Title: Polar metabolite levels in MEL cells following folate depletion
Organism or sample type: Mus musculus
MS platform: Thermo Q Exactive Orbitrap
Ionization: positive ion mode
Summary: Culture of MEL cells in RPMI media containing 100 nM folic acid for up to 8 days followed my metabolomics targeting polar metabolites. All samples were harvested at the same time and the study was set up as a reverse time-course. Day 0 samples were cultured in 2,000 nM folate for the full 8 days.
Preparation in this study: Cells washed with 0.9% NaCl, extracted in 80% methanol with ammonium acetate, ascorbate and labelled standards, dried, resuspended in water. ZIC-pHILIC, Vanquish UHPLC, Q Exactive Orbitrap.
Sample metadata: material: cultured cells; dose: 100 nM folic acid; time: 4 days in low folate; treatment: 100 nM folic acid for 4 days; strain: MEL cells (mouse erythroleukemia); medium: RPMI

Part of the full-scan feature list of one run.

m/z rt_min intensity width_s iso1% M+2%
287.063 11.10 7.6e6 13 8 1
428.036 11.10 3.2e6 16 12 3
546.999 11.10 2.2e6 13 23 15
545.949 11.10 1.1e6 11 12 2
551.954 11.10 9.2e5 16 22 17
136.062 11.14 1.4e6 25 6 -
405.009 11.19 4.2e6 15 10 3
584.088 11.21 3.5e6 16 17 5
422.036 11.23 2.2e6 15 9 -
291.129 11.25 2.2e6 10 11 -
744.082 11.25 1.6e6 14 26 -
191.066 11.29 1.2e6 14 7 -
123.055 11.33 2.3e6 23 6 -
261.037 11.41 1.6e6 13 6 2
225.016 11.41 1.5e6 12 7 -
243.026 11.41 1.0e6 14 7 -
127.039 11.41 8.1e5 14 - -
278.063 11.42 1.4e6 13 7 3
283.018 11.42 7.4e5 12 7 1
375.114 11.44 6.9e6 13 14 3
427.095 11.44 1.2e6 12 13 8
187.000 11.48 7.8e5 16 - -
242.641 11.52 3.2e6 19 22 -
203.150 11.60 4.1e6 19 8 -
118.086 11.60 4.1e6 470 - -
146.165 11.64 1.4e6 30 9 -
467.997 11.80 1.8e6 13 10 3
489.966 11.81 1.6e6 14 22 14
407.086 11.89 9.9e5 13 14 4
613.158 11.91 1.1e7 14 24 10
307.083 11.91 2.1e6 13 22 -
616.162 11.91 9.7e5 14 20 8
635.141 11.91 8.4e5 14 25 9
277.103 11.91 7.5e5 12 11 -
263.087 12.07 7.3e5 12 9 -
184.073 12.11 2.1e6 51 - -
249.071 12.11 9.2e5 14 - -
444.031 12.13 7.5e5 23 14 2
484.975 12.15 7.3e6 14 10 3
506.944 12.15 5.9e6 14 22 14
